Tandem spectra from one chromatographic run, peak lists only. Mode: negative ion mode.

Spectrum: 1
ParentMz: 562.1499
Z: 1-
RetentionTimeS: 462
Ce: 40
mass: [99.9245,116.9273]
abundance: [4,100]

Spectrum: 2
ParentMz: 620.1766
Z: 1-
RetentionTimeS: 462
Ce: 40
mass: [78.9577,146.9603,152.9950,164.9261,174.9552,196.0377,223.9640,236.9499,298.0005,325.9960,345.1158,365.9891,506.1812,574.1756]
abundance: [97,25,17,53,23,55,14,13,17,26,32,14,100,21]

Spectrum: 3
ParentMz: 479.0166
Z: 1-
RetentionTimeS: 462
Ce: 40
mass: [59.0125,78.9577,196.0389,206.8966,220.1006,225.1851,274.8841,281.2127,282.2135,422.2296]
abundance: [54,47,30,31,90,100,18,69,28,34]

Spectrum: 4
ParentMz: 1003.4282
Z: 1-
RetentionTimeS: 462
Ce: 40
mass: [78.9576,218.8282,225.1853,422.2308,490.2198,867.4597]
abundance: [8,18,100,40,14,6]

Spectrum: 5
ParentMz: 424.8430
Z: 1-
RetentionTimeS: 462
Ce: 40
mass: [78.9577,225.1855,226.1889,227.1913,228.1926]
abundance: [9,83,69,100,5]

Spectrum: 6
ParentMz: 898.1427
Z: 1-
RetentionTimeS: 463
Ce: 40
mass: [78.9578,80.9064,112.9843,180.9717,225.1852,248.9600,316.9457,422.2349,461.8345,490.2179,520.5455,648.7048]
abundance: [14,8,70,8,100,24,9,14,9,34,8,9]

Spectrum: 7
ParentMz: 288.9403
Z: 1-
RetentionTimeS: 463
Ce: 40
mass: [130.9823,146.9603,158.9781,174.9548,200.9960,204.1188,224.8768,228.9885,240.9882,248.9966,268.9821,269.2156]
abundance: [46,55,33,69,34,29,40,85,45,100,56,28]

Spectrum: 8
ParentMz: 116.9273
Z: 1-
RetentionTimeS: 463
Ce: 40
mass: [99.9245,100.9247,116.9276]
abundance: [18,3,100]

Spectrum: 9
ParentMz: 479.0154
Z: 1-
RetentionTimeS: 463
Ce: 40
mass: [59.0128,78.9578,206.8969,218.7829,218.8413,218.8626,218.8841,225.1857,274.8853,281.2128,282.2166,284.9737,311.2236,422.2311]
abundance: [41,42,47,18,50,65,23,100,41,65,24,24,27,24]

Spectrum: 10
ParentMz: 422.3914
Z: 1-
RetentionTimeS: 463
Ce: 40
mass: [225.1857,226.1889]
abundance: [100,5]

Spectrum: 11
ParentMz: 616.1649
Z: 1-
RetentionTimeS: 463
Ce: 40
mass: [78.9576,95.8652,102.9555,105.9079,196.0381,225.1622,225.1850,422.2323,480.1923,490.2182,613.7215]
abundance: [12,10,35,9,10,15,100,30,43,15,12]

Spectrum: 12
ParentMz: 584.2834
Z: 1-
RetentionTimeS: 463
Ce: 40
mass: [78.9578,140.0106,152.9949,174.9555,196.0370,218.2018,225.1854,268.0593,422.2304,584.2849]
abundance: [25,5,19,5,13,27,100,5,49,36]

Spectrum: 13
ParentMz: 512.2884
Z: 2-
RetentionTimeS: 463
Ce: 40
mass: [78.9577,152.9948,196.0370,218.1742,218.2131,218.8426,218.8651,218.8850,267.2325,268.2359,325.9943,512.2885,603.3461,757.3485]
abundance: [25,39,6,11,10,9,13,5,100,6,4,36,4,9]

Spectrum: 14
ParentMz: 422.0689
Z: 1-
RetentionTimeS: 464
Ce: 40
mass: [225.1856]
abundance: [100]

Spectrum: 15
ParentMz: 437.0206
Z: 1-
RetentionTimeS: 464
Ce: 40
mass: [78.9578,110.9837,164.9267,174.9554,224.8535,224.8752,225.1853,226.1894,267.2325,268.2360,269.2119,269.2408,396.9978,416.9882]
abundance: [25,11,18,11,10,8,51,18,34,89,100,19,9,11]

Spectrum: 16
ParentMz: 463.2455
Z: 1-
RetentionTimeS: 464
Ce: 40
mass: [78.9578,110.9840,167.0105,295.2639]
abundance: [9,7,10,100]

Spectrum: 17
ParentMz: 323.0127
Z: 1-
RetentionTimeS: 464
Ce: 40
mass: [159.0784,175.8070,178.9912,186.9409,198.9987,216.9887,235.7688,241.2950,254.9858,262.9912,282.9812,302.9882]
abundance: [27,23,30,25,58,52,27,25,45,50,51,100]

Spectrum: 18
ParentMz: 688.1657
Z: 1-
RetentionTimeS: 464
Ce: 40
mass: [78.9575,164.9257,167.9240,196.0372,304.8914,506.1819]
abundance: [100,42,34,35,31,55]

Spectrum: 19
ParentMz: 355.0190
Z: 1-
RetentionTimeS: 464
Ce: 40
mass: [53.0188,112.0251,114.0174,190.9923,218.9848,236.1505,295.0005,314.9886,334.9926]
abundance: [33,31,34,33,31,36,31,100,58]

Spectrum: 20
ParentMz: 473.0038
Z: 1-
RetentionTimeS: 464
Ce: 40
mass: [103.8856,152.9947,172.8854,180.8380,200.8797,220.2161,227.2010,228.2044,268.8691,305.3292,336.8559,350.9763,429.1343,473.0011]
abundance: [23,34,18,17,39,100,68,19,21,20,26,21,18,56]

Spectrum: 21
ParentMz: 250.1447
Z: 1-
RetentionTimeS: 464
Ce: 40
mass: [79.9561,112.9842,113.9878,134.1103,164.8828,205.1221,221.2537,224.8555,224.8772,250.1438]
abundance: [7,47,47,4,4,11,5,5,5,100]

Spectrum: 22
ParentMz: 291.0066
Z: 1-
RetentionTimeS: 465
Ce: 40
mass: [78.9576,112.9844,116.9942,152.9950,166.9925,186.9983,202.9908,204.9884,207.0044,223.0195,240.9883,250.9939,270.9784,271.0035]
abundance: [64,66,36,38,47,100,43,48,37,40,28,59,38,34]

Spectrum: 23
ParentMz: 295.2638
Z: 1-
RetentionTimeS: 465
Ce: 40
mass: [102.9876,114.9874,130.9825,131.9834,158.9773,159.9783,164.9262,206.9878,226.9654,226.9931,254.9875,266.9846,274.9910,295.2633]
abundance: [5,10,47,5,74,7,7,9,11,9,10,5,9,100]

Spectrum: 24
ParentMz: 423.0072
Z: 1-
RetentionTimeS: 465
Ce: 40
mass: [78.9577,225.1860,226.1888]
abundance: [5,100,22]

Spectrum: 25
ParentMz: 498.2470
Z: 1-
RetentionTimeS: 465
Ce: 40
mass: [78.9580,152.9952,171.1015,187.0954,220.2118,220.2384,340.9398]
abundance: [61,46,76,32,100,65,34]

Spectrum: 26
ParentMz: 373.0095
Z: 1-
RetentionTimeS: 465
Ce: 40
mass: [146.9602,154.1985,174.9549,220.0812,228.9890,248.9952,269.0045,295.2620,304.9154,333.0000,352.9858]
abundance: [65,36,96,31,88,73,30,35,100,46,50]

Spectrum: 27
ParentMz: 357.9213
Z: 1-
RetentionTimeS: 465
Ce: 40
mass: [103.9193,138.9539,152.9487,162.1983,221.2339]
abundance: [22,27,27,27,100]

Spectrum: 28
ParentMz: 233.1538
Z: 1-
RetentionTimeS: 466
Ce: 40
mass: [58.9625,116.9942,136.9311,159.8086,164.9262,164.9967,166.9915,204.9884,212.9970,224.8492,224.8714,233.1539]
abundance: [5,10,21,6,28,5,6,7,6,6,8,100]

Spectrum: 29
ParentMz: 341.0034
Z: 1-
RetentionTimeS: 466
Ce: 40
mass: [96.9587,151.9873,216.9884,219.0956,236.9954,252.9885,272.2321,280.9836,300.9898,320.9907]
abundance: [35,12,33,100,32,22,39,15,18,13]

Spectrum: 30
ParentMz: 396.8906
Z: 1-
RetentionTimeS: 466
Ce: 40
mass: [78.9579,90.9323,102.9323,112.9830,115.9196,146.9219,192.9279,199.1694,200.1728,227.2003,228.2045,248.9014,356.9791,376.9838]
abundance: [16,33,7,9,14,29,33,100,8,13,29,8,9,10]

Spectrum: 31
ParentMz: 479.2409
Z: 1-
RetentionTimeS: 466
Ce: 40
mass: [59.0126,78.9580,138.9097,152.9946,206.8962,218.7609,225.1854,230.1553,251.2005,269.2119,274.8852,311.2228,438.9827,479.2478]
abundance: [100,11,12,17,51,85,22,10,73,19,23,77,11,28]

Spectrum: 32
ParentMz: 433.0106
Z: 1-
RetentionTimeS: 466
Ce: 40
mass: [132.0762,197.1564,284.9739,352.9833]
abundance: [52,51,100,78]

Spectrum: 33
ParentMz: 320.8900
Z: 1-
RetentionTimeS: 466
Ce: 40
mass: [78.9576,116.9273,152.9948,174.9551,184.9166,216.9886,252.9879,253.1236,254.9856,277.1830,280.9821,300.9871]
abundance: [12,100,9,13,9,11,19,13,15,11,13,13]

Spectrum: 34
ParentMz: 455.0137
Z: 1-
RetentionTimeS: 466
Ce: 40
mass: [78.9578,100.9173,103.0504,112.9846,152.9943,224.8394,224.8627,225.1869,226.1893,227.2006,285.2440,286.2461,290.9863]
abundance: [29,12,13,27,17,18,21,58,100,17,17,63,29]

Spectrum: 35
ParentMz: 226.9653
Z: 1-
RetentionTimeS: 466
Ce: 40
mass: [86.9924,92.9940,102.9876,114.9871,130.9824,142.9911,158.9775,162.9980,206.9858,207.0058]
abundance: [9,9,22,16,90,15,100,9,5,6]

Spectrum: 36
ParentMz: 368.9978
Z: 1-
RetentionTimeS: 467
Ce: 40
mass: [78.9575,134.0361,136.9314,164.9265,171.1015,172.1050,174.9549,200.1726,216.9876,219.0484,308.9972,328.9832,337.1315,348.9938]
abundance: [37,24,30,66,100,25,27,39,15,82,12,23,72,14]

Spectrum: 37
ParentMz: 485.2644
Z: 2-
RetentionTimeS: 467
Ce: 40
mass: [78.9578,81.1998,96.9684,152.9944,218.8040,218.8306,227.2007,241.0109,253.2170,396.9828,404.9915,444.9892,464.9985,792.8226]
abundance: [100,5,9,7,25,10,14,6,13,4,4,5,7,5]

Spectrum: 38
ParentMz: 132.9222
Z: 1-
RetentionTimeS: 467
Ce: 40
mass: [100.9324,115.9195,116.9195,117.9174,132.9221]
abundance: [4,100,10,5,11]

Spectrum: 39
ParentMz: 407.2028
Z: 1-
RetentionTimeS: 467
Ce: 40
mass: [78.9577,96.0262,112.9843,135.8777,152.9951,207.8448,218.9490,219.0017,224.8574,224.8800,271.2278,326.9858,339.2143,366.9862]
abundance: [48,13,43,15,100,14,19,29,25,15,35,15,52,31]

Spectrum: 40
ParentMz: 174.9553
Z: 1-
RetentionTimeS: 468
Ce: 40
mass: [118.9650,146.9603,160.9758,174.9552]
abundance: [35,100,5,13]

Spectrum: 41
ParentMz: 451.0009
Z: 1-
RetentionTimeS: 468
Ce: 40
mass: [78.9577,110.9840,167.0104,253.2168,283.2637]
abundance: [15,9,12,10,100]

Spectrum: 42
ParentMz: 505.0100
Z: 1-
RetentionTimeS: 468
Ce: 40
mass: [164.9267,174.9543,232.9129,253.2176,267.2349,268.2341,269.2100,340.9800,364.2043,400.2166,440.5346]
abundance: [100,81,38,45,58,59,47,51,39,40,41]

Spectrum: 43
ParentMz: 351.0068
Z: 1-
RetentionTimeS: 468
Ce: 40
mass: [66.9262,68.0876,91.9909,171.0060,197.0021,198.9985,226.9934,246.9987,266.9854,270.9994,290.9857,310.9955,330.9940]
abundance: [44,39,38,42,51,57,49,55,42,48,100,40,45]

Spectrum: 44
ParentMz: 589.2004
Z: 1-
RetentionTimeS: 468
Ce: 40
mass: [78.9578,112.9843,152.9944,180.9722,219.0826,225.1858,248.9599,316.9470,453.2235]
abundance: [4,100,4,18,14,18,50,25,9]

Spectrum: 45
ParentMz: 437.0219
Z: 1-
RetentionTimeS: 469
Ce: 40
mass: [78.9577,110.9840,164.9262,167.0106,185.0210,224.8674,267.2328,268.2354,269.2117,269.2401,293.0015,346.9197,396.9911,416.9892]
abundance: [31,18,31,14,15,18,34,78,100,38,14,28,12,12]

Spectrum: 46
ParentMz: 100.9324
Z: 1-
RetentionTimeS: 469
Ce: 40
mass: [85.9997,100.9324]
abundance: [5,100]

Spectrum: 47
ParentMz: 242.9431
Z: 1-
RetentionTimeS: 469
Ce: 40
mass: [118.9650,146.9601,174.9552]
abundance: [17,76,100]

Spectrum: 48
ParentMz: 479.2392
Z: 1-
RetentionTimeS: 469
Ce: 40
mass: [59.0126,78.9576,152.9952,206.8972,213.1843,214.1889,225.1853,251.2014,269.2123,274.8860,311.2230,411.2360,422.2308,479.2453]
abundance: [100,23,11,24,19,47,54,62,25,27,68,18,22,31]

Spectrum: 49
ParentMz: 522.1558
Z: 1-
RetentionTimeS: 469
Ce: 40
mass: [78.9578,112.9842,113.9876,141.9589,152.9950,178.8835,179.8910,196.8943,217.7791,225.1843,226.1888,248.9601,454.2283,522.1536]
abundance: [91,43,11,12,48,12,16,18,100,40,47,11,45,58]

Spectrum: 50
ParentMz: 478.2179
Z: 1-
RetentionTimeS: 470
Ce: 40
mass: [59.0124,78.9576,206.8966,213.1619,213.1853,310.2468,311.2245,410.2302]
abundance: [5,8,5,5,100,5,4,44]

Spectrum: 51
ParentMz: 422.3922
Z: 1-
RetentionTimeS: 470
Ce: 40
mass: [78.9578,140.0106,196.0371,225.1858,226.1886]
abundance: [12,4,9,100,5]

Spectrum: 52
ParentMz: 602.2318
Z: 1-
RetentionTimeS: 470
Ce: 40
mass: [59.0126,63.0270,78.9577,152.9951,214.0495,218.2538,267.2314,269.2127,381.3577,441.8035,466.2554,498.5935]
abundance: [51,10,18,8,8,100,17,44,9,10,66,9]

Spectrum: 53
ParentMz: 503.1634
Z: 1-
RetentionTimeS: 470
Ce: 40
mass: [78.9581,110.9848,167.0091,199.1693,267.2325,270.1820,282.8683,367.1895,435.1871,435.2523]
abundance: [9,5,6,55,100,7,6,33,9,40]

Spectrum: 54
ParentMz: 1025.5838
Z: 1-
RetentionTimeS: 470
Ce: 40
mass: [78.9577,138.0028,152.9946,219.7638,267.2325,431.9970,560.2968,1025.5792]
abundance: [80,4,100,25,49,4,35,30]

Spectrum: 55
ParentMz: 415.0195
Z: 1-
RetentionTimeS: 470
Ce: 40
mass: [137.8360,185.0772,218.9024,218.9404,224.8512,314.9874,374.9864]
abundance: [33,56,100,44,50,45,52]

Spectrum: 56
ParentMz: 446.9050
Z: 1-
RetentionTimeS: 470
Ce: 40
mass: [118.9652,146.9598,174.9550,218.8453,218.8683,242.9429,310.9292,366.9893]
abundance: [5,50,100,14,12,44,6,5]

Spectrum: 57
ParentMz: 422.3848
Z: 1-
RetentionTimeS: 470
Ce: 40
mass: [78.9578,140.0106,196.0372,225.1859,226.1884]
abundance: [13,4,8,100,5]

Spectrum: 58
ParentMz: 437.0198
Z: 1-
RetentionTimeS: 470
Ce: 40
mass: [78.9576,80.9637,164.9263,199.1698,225.1852,226.1889,252.9891,267.2317,268.2354,269.2116,269.2403,346.9179,376.9893,396.9874]
abundance: [33,15,20,13,26,13,18,29,100,98,25,20,17,13]

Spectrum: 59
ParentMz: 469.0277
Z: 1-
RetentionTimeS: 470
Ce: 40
mass: [59.0126,78.9579,112.9847,189.1405,196.8686,270.2166,271.2194,388.9861,448.9822]
abundance: [100,70,40,36,30,39,41,39,37]

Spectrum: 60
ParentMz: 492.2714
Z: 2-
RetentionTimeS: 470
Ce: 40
mass: [78.9579,152.9946,196.0376,219.7629,225.1624,225.1854,226.1887,227.1915,267.2325,295.2639,296.2682,422.2351,423.2374,424.2368]
abundance: [18,12,9,24,6,66,47,57,15,9,6,6,7,100]

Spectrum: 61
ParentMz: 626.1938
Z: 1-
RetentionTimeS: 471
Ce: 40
mass: [78.9578,112.9843,140.0106,196.0373,225.1854,422.2311,490.2181]
abundance: [13,14,4,15,100,54,23]

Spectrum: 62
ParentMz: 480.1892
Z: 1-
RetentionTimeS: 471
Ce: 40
mass: [78.9578,140.0106,152.9947,196.0370,225.1854,422.2307,480.1870]
abundance: [20,6,15,11,100,48,30]

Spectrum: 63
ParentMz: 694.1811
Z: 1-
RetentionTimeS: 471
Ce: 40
mass: [78.9577,112.9842,196.0372,225.1853,422.2308,490.2175]
abundance: [12,34,14,100,39,38]

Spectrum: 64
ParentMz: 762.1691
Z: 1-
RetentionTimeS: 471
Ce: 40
mass: [78.9579,112.9842,117.9990,180.9726,196.0373,218.0802,218.1072,225.1853,225.2088,248.9609,293.1761,422.2312,490.2173,637.8804]
abundance: [17,57,5,6,20,24,26,100,7,8,6,44,43,5]

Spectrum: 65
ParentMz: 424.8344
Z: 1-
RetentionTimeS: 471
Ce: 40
mass: [78.9578,80.9620,140.0104,196.0369,197.0406,198.0417,225.1855,226.1888,227.1913,228.1931]
abundance: [30,6,6,9,5,7,80,70,100,5]

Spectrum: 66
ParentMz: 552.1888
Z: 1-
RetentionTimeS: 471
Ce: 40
mass: [65.0432,73.9385,78.9578,140.0111,164.9261,196.0371,217.8615,217.8866,223.9644,225.1855,298.0000,321.8333,345.1154,506.1828]
abundance: [5,5,100,10,32,40,10,62,9,8,44,6,25,70]

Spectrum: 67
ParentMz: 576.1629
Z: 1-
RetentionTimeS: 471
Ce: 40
mass: [78.9578,100.9323,115.9195,130.9430,223.0509,279.9699]
abundance: [9,31,100,73,10,4]

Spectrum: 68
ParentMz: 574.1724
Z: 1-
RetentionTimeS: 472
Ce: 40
mass: [78.9578,113.9250,136.9305,140.0103,164.9268,196.0376,225.1866,236.9491,304.9361,325.9935,345.1166,355.1444,365.9899,506.1824]
abundance: [100,19,14,14,35,68,21,14,11,37,26,28,11,92]

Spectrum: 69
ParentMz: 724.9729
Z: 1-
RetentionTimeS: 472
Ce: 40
mass: [78.9580,79.9564,112.9843,132.0259,152.9944,180.9727,218.9865,248.9593,267.2317,316.9465,384.9399,532.5528,533.1682,590.8909]
abundance: [13,16,88,11,13,16,100,37,18,40,16,15,12,15]

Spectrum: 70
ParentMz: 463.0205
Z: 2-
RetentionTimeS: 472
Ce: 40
mass: [78.9576,110.9839,167.0109,295.2637]
abundance: [6,5,7,100]

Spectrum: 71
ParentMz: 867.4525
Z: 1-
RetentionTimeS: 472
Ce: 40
mass: [78.9578,140.0106,196.0372,218.1941,225.1855,422.2310,867.4496]
abundance: [19,5,9,5,100,76,5]

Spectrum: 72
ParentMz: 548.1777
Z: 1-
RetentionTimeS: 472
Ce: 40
mass: [78.9577,102.9554,136.1578,196.0372,225.1854,411.5062,422.2311,441.1874,480.1898,482.4317]
abundance: [16,15,5,10,100,6,19,6,52,7]

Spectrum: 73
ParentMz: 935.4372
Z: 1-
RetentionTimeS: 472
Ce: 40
mass: [78.9578,140.0107,196.0372,225.1854,422.2308,490.2182,867.4558]
abundance: [17,4,11,100,57,9,7]

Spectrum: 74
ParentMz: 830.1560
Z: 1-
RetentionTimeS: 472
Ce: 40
mass: [78.9579,112.9844,152.9936,180.9721,196.0374,218.2545,225.1854,248.9601,422.2304,480.3100,490.2210,558.2078,672.9101,724.4800]
abundance: [13,84,9,16,17,87,100,20,23,9,48,10,9,9]

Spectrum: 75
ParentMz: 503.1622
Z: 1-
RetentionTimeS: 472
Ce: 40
mass: [107.0889,199.1699,240.7337,242.9315,267.2327,367.1892,435.1801,435.2508]
abundance: [7,68,8,7,100,28,14,44]

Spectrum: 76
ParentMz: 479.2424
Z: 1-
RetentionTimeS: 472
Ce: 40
mass: [59.0126,78.9578,152.9950,196.0374,206.8968,214.1883,225.1854,251.2020,274.8852,282.2179,311.2222,422.2298,438.9873,479.2471]
abundance: [23,25,13,7,11,9,100,17,9,8,19,46,7,9]

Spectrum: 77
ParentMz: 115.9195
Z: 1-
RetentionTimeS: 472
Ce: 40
mass: [99.9246,100.9248,115.9197]
abundance: [32,1,100]

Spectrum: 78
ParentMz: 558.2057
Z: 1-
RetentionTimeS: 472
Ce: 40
mass: [78.9578,112.9842,140.0106,196.0372,225.1855,422.2309,490.2176]
abundance: [14,4,5,12,100,65,18]

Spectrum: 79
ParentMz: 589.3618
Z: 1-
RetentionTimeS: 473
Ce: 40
mass: [78.9580,112.9844,152.9951,180.9720,225.1851,248.9605,267.2329,316.9486,589.3640]
abundance: [9,50,4,8,5,26,100,12,31]

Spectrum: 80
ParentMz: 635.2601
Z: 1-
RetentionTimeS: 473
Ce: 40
mass: [78.9578,91.0613,152.9948,165.9101,171.0052,193.7972,218.1344,218.1615,253.2194,267.2323,447.4220,528.1494,635.2640]
abundance: [100,7,66,7,38,7,33,51,13,9,8,9,33]

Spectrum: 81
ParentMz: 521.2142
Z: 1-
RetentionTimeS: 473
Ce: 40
mass: [78.9578,112.9844,115.9194,141.9592,152.9945,180.9721,196.8938,218.1375,225.1852,248.9605,285.9793,316.9474,453.2202,486.1385]
abundance: [38,100,5,5,19,12,4,8,29,37,5,15,14,5]

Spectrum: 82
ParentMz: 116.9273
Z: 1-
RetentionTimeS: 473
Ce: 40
mass: [99.9245,100.9247,116.9277]
abundance: [18,3,100]

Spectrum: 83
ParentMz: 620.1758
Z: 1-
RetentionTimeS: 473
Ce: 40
mass: [78.9578,115.9191,130.9427,152.9950,164.9259,196.0372,218.8425,218.8636,218.8841,267.2329,268.2375,345.1134,506.1853,574.1702]
abundance: [100,60,53,25,46,62,38,51,25,61,25,23,74,37]

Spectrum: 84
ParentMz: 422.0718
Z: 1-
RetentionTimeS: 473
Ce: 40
mass: [78.9578,140.0107,196.0373,225.1857]
abundance: [14,4,8,100]

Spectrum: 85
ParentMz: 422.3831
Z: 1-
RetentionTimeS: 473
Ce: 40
mass: [78.9578,140.0107,196.0372,225.1857,226.1884]
abundance: [12,5,9,100,6]

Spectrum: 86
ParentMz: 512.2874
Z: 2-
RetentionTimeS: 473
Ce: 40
mass: [78.9577,152.9944,196.0372,218.8761,264.0254,267.2327,267.2654,268.2364,444.2152,512.2875,757.3499]
abundance: [24,42,21,28,5,100,5,11,5,60,13]

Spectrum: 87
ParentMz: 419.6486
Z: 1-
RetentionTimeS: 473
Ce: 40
mass: [139.9956,233.0038,296.1782,378.9828]
abundance: [78,81,100,93]

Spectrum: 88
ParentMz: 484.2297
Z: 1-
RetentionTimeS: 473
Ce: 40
mass: [78.9578,96.9681,484.2308]
abundance: [100,6,47]

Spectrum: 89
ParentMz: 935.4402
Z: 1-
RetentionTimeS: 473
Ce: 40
mass: [78.9577,140.0098,196.0370,218.8183,218.8454,225.1853,422.2306,490.2210,867.4586]
abundance: [18,4,10,5,13,100,71,9,5]

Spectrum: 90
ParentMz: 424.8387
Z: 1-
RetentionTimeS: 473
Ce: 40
mass: [78.9578,80.9620,140.0105,196.0371,197.0405,198.0418,225.1855,226.1889,227.1913,228.1918]
abundance: [27,6,7,8,5,6,74,68,100,4]

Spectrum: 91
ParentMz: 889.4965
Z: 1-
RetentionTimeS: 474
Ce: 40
mass: [78.9578,108.1077,140.0109,196.0381,218.8251,218.8462,218.8673,218.8892,225.1859,269.2119,422.2322,466.2567,796.3071,882.8798]
abundance: [38,8,13,23,12,26,25,9,44,41,28,100,8,9]

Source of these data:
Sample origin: Edwardsiella tarda
Acquired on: Agilent 6470A
Material: Bacterial cells
Treatment: control (no arginine)
Time: 5 h
Medium: M9 minimal medium
Strain: ATCC 15947
Sample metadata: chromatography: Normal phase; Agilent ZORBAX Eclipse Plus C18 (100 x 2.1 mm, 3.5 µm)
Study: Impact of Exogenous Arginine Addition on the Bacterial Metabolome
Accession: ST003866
